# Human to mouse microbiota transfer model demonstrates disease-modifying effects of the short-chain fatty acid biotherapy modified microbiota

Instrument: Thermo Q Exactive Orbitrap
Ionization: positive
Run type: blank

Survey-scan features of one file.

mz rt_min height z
268.8937 20.38 5.6e5 -
96.9575 20.41 6.3e5 -
89.0711 20.48 6.9e5 -
158.1656 20.54 8.1e5 -
272.1973 20.56 7.6e5 -
146.1655 20.57 3.2e6 -
164.0673 20.57 6.8e5 -
89.0711 20.57 6.7e5 -
89.0711 20.86 6.3e5 -
89.0711 21.04 6.3e5 -
89.0711 21.09 7.2e5 -
97.9915 21.12 4.1e6 -
166.0902 21.12 9.1e5 -
137.9842 21.12 5.2e5 -
123.0406 21.14 3.8e6 -
162.9295 21.20 1.1e6 -
156.1500 21.27 1.6e6 -
89.0711 21.38 6.2e5 -
139.0182 21.45 3.4e6 -
180.0873 21.49 8.5e5 -
319.1627 21.53 4.7e5 1
125.0382 21.62 5.7e5 -
141.0512 21.80 7.9e5 -
97.9915 21.82 4.2e6 -
155.1274 22.25 1.3e6 -
184.1310 23.46 6.4e5 -
185.1278 23.53 1.9e7 1
184.1243 23.53 5.0e5 -
212.0873 25.00 9.4e5 -
212.0873 25.15 1.0e6 -
97.9915 25.25 4.5e6 -
212.0872 25.48 1.0e6 -
212.1293 25.56 5.1e5 -
212.0873 25.86 9.3e5 -
212.0617 25.94 5.0e5 -
97.9915 25.96 4.5e6 -
100.0758 25.96 4.8e5 -
130.9331 26.35 6.3e5 -
212.0873 26.36 1.1e6 -
212.0610 26.36 5.2e5 -
97.9915 26.38 4.4e6 -
96.9575 26.49 7.2e5 -
212.1290 26.75 4.9e5 -
250.0516 26.97 1.0e6 -
234.0776 27.07 4.4e6 1
333.1470 27.07 1.0e6 1
299.1622 27.07 5.3e5 1
317.1727 27.09 3.6e6 1
104.0707 27.09 1.3e6 -
312.2173 27.10 1.4e6 1
140.9975 27.10 8.5e5 -
139.0505 27.10 5.4e5 -
208.9915 27.10 5.2e5 -
165.0551 27.12 3.2e6 1
183.0657 27.12 2.6e6 1
161.0965 27.12 2.5e6 1
294.2067 27.12 1.7e6 1
221.1177 27.12 1.6e6 1
296.2225 27.12 1.5e6 1
277.1803 27.12 1.4e6 1
203.1074 27.12 1.2e6 1
123.0444 27.12 8.6e5 -
137.0600 27.12 5.6e5 -
196.9550 27.13 2.5e6 -
212.0790 27.13 7.0e5 -
102.0915 27.15 2.4e6 1
274.9322 27.15 1.3e6 -
101.0711 27.15 5.8e5 -
212.0955 27.16 9.4e7 1
103.0867 27.16 9.4e5 -
269.9768 27.16 7.4e5 -
126.1028 27.16 6.1e5 -
171.1132 27.18 2.8e6 -
313.9838 27.18 7.2e5 -
195.1023 27.18 5.2e5 1
214.1004 27.21 7.1e5 -
212.1169 27.26 6.8e5 -
271.2268 27.27 5.5e5 -
212.1291 27.29 6.3e5 -
212.0568 27.29 5.6e5 -
177.1279 27.29 5.6e5 -
349.2652 27.30 1.6e6 -
356.2553 27.30 5.0e5 -
194.1182 27.32 2.3e6 -
194.0851 27.33 9.3e5 -
340.2042 27.33 6.6e5 -
462.3505 27.36 1.3e6 2
124.0396 27.36 4.9e5 -
144.1386 27.38 3.5e6 1
199.1699 27.38 1.2e6 -
349.7667 27.38 9.0e5 -
116.1072 27.38 8.5e5 -
130.1229 27.38 7.5e5 -
340.3158 27.38 7.3e5 -
227.1525 27.40 8.6e5 -
340.3283 27.40 7.4e5 -
449.9126 27.40 4.7e5 -
170.1180 27.41 6.1e5 -
117.0912 27.41 5.8e5 -
452.3566 27.41 5.7e5 -
274.1805 27.41 5.1e5 -
223.0970 27.43 3.8e6 1
304.2487 27.43 1.2e6 -
224.1858 27.43 6.4e5 -
244.2279 27.43 4.9e5 -
100.1091 27.43 4.7e5 -
276.1962 27.44 5.3e7 1
228.1792 27.44 1.4e7 1
239.1283 27.44 1.3e7 1
163.0757 27.44 1.1e7 1
228.1962 27.44 5.6e6 1
149.0236 27.44 5.0e6 -
497.3382 27.44 5.0e6 1
400.2445 27.44 4.4e6 1
278.2131 27.44 4.2e6 1
279.1593 27.44 4.1e6 1
177.0551 27.44 4.0e6 1
360.1813 27.44 2.7e6 -
343.1541 27.44 2.6e6 1
172.1700 27.44 2.2e6 -
316.1889 27.44 1.8e6 -
192.1388 27.44 1.8e6 -
340.2942 27.44 1.8e6 -
238.1806 27.44 1.5e6 -
343.2947 27.44 1.3e6 -
197.1291 27.44 1.1e6 -
272.2588 27.44 1.1e6 -
215.1757 27.44 1.0e6 -
329.0060 27.44 9.5e5 -
271.2021 27.44 9.4e5 -
348.2572 27.44 8.1e5 -
201.1855 27.44 7.6e5 -
286.3106 27.44 7.3e5 -
216.1963 27.44 7.1e5 -
113.3347 27.44 6.9e5 -
247.1808 27.44 6.8e5 -
202.2170 27.44 6.0e5 -
310.2013 27.44 5.9e5 -
222.1857 27.44 5.9e5 -
210.1690 27.44 5.6e5 -
97.6839 27.44 5.3e5 -
255.2072 27.44 5.2e5 -
270.2437 27.44 5.1e5 -
217.1804 27.44 5.1e5 -
111.1170 27.44 5.0e5 -
232.1811 27.44 5.0e5 -
242.1755 27.44 4.9e5 -
399.2508 27.44 4.8e5 -
158.1543 27.46 6.0e6 -
383.2177 27.46 3.3e6 1
209.1653 27.46 1.8e6 -
207.1596 27.46 1.5e6 -
234.1855 27.46 1.5e6 -
253.1916 27.46 1.4e6 -
227.1994 27.46 1.2e6 -
100.0758 27.46 1.0e6 -
253.1799 27.46 8.9e5 -
327.0089 27.46 8.5e5 -
186.1859 27.46 8.0e5 -
224.1651 27.46 7.8e5 -
256.2640 27.46 6.9e5 -
128.0708 27.46 6.7e5 -
453.2589 27.46 6.6e5 -
290.1868 27.46 6.4e5 -
430.8882 27.46 6.1e5 -
243.1705 27.46 6.0e5 -
447.9165 27.46 5.9e5 -
252.1594 27.46 4.9e5 -
114.0915 27.47 1.9e6 -
256.1548 27.47 1.4e6 -
155.1182 27.47 1.3e6 -
243.2069 27.47 1.3e6 -
338.3417 27.47 1.1e6 -
365.2072 27.47 9.3e5 -
100.1124 27.47 8.6e5 -
193.1341 27.47 7.1e5 -
142.1230 27.47 7.1e5 -
226.1804 27.47 6.3e5 -
217.1589 27.47 6.2e5 -
379.2377 27.47 6.0e5 -
187.1446 27.47 5.7e5 -
205.0866 27.47 5.2e5 -
371.3282 27.47 4.9e5 -
406.2231 27.47 4.8e5 -
217.1077 27.49 2.1e6 -
405.1993 27.49 1.2e6 -
295.2383 27.49 9.4e5 -
370.2335 27.49 7.3e5 -
194.1545 27.49 6.9e5 -
361.1839 27.49 6.8e5 -
105.0337 27.49 6.8e5 -
163.1332 27.49 6.1e5 -
235.1698 27.49 6.1e5 -
224.1756 27.49 5.7e5 -
183.1749 27.49 5.0e5 -
85.1893 27.49 4.8e5 -
236.1648 27.49 4.7e5 -
340.2597 27.50 3.8e8 2
453.3442 27.50 2.3e8 1
227.1758 27.50 1.2e8 -
679.5117 27.50 6.2e7 1
470.3708 27.50 4.5e7 1
200.2014 27.50 6.4e6 1
351.2506 27.50 5.2e6 2
222.1493 27.50 3.7e6 1
227.6775 27.50 2.8e6 -
701.4947 27.50 2.7e6 -
475.3255 27.50 2.4e6 1
228.2324 27.50 1.9e6 -
238.1445 27.50 1.7e6 -
393.3122 27.50 1.5e6 -
208.1702 27.50 1.3e6 -
212.1650 27.50 1.2e6 -
149.1176 27.50 1.2e6 -
313.1759 27.50 1.1e6 -
254.1753 27.50 1.1e6 -
353.2070 27.50 8.7e5 -
166.0868 27.50 8.3e5 -
156.1134 27.50 6.4e5 -
156.1022 27.50 6.3e5 -
182.1181 27.50 6.2e5 -
155.1070 27.50 6.1e5 -
249.2063 27.50 5.8e5 -
150.0271 27.50 5.5e5 -
280.2643 27.50 5.5e5 -
250.1798 27.50 5.0e5 -
696.5386 27.52 8.5e6 1
172.1336 27.52 2.6e6 1
220.1336 27.52 2.0e6 -
275.1758 27.52 1.2e6 -
85.0640 27.52 1.1e6 -
210.1857 27.52 9.5e5 -
171.1496 27.52 9.0e5 -
214.1807 27.52 7.8e5 -
454.8488 27.52 7.4e5 -
198.1857 27.52 7.3e5 -
337.1985 27.52 6.1e5 -
159.1576 27.52 5.7e5 -
199.1802 27.52 4.7e5 -
150.1128 27.53 9.3e5 -
154.1229 27.53 6.5e5 -
292.1906 27.53 6.4e5 -
234.1339 27.55 9.5e5 -
173.1654 27.55 6.5e5 -
129.1025 27.55 6.0e5 -
157.1339 27.55 5.6e5 -
682.5199 27.56 1.2e6 -
156.1387 27.56 6.5e5 -
362.2418 27.58 6.8e5 -
119.0816 27.61 1.4e6 -
123.0555 27.61 1.3e6 -
340.3157 27.63 1.3e6 2
340.3427 27.63 9.8e5 2
453.2379 27.63 8.2e5 -
227.1383 27.63 7.1e5 -
195.1235 27.63 6.6e5 -
340.1906 27.64 1.8e6 2
340.7183 27.64 9.4e5 -
227.1524 27.64 7.9e5 -
213.1782 27.64 6.2e5 -
225.1966 27.66 2.8e6 1
248.1648 27.66 8.3e5 -
219.0477 27.66 5.4e5 -
143.0400 27.66 5.2e5 -
236.0743 27.67 1.0e6 -
702.4965 27.69 1.3e6 -
374.2372 27.69 5.9e5 -
340.3272 27.70 1.5e6 -
227.2121 27.70 6.4e5 -
180.1025 27.72 1.4e6 -
253.0471 27.76 9.3e5 -
222.1128 27.81 4.8e5 -
198.0049 27.84 1.3e6 -
103.0868 27.84 8.9e5 -
119.0816 27.84 6.6e5 -
218.1545 27.84 6.0e5 -
340.8048 27.95 6.1e5 -
168.9465 28.01 7.0e5 -
340.8285 28.18 6.7e5 -
453.4476 28.18 5.9e5 -
340.8048 28.30 8.8e5 -
227.1994 28.32 5.5e5 -
343.3069 28.34 9.9e5 -
340.3315 28.37 1.5e6 -
331.7557 28.38 1.4e6 -
340.0922 28.38 4.9e5 -
453.8457 28.41 6.0e6 -
340.2942 28.41 1.6e6 -
342.2660 28.41 9.4e5 -
112.0871 28.41 9.0e5 -
234.9180 28.41 5.0e5 -
498.3205 28.41 4.8e5 -
340.3155 28.43 1.3e6 -
702.4959 28.43 1.2e6 -
340.3411 28.43 1.1e6 2
453.4680 28.43 5.1e5 -
340.2167 28.44 2.4e6 2
276.7283 28.47 5.7e6 2
340.2264 28.47 2.2e6 -
340.2038 28.47 1.1e6 -
340.3280 28.47 1.1e6 2
362.2419 28.47 7.8e5 -
331.2545 28.49 3.1e6 -
453.4302 28.54 4.8e5 -
182.0097 28.57 5.1e5 -
340.1800 28.64 8.8e5 2
340.6923 28.69 5.2e5 -
119.0818 28.71 7.6e5 -
103.0867 28.71 6.0e5 -
100.0758 28.71 5.0e5 -
107.9670 28.85 4.8e5 -
119.0818 28.91 5.2e5 -
151.0328 29.28 1.6e6 1
103.0868 29.51 7.0e5 -
119.0818 29.51 5.9e5 -
103.0868 29.75 6.6e5 -
119.0818 29.75 5.7e5 -
103.0868 30.09 6.4e5 -
119.0818 30.09 5.8e5 -
103.0868 30.33 7.3e5 -
119.0817 30.33 4.9e5 -
103.0868 30.74 4.7e5 -
